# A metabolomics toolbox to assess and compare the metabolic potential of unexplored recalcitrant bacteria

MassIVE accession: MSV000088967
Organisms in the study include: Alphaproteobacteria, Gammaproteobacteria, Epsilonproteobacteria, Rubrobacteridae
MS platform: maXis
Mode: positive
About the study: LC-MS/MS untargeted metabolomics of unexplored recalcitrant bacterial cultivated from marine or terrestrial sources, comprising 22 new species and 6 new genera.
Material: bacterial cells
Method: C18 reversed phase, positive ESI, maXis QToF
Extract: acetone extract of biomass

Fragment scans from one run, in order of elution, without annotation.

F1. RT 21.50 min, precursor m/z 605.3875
226.9508	4.5
265.9635	6.4
574.3686	2.7
605.3870	100.0

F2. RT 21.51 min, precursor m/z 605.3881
226.9516	3.6
265.9637	8.5
311.2933	2.0
574.3704	2.2
605.3878	100.0

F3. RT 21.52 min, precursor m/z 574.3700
574.3690	100.0

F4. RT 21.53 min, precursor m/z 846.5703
844.6893	4.9
846.5676	100.0

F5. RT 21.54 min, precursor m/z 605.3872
226.9517	3.1
265.9642	5.7
574.3692	2.4
605.3880	100.0

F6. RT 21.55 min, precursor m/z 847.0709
846.5674	100.0
847.0685	92.3

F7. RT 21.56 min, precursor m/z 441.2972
315.1562	16.7
441.2975	100.0

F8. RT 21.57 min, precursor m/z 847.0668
846.5671	97.9
847.0680	100.0

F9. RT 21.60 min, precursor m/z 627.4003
627.3998	100.0
627.4573	22.7

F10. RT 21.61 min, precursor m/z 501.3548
90.9768	16.0
158.9641	13.1
226.9514	34.4
501.3548	100.0

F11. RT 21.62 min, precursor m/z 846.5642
309.2791	3.7
844.5818	4.1
846.5662	100.0

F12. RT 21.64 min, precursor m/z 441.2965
315.1568	13.6
441.2976	100.0
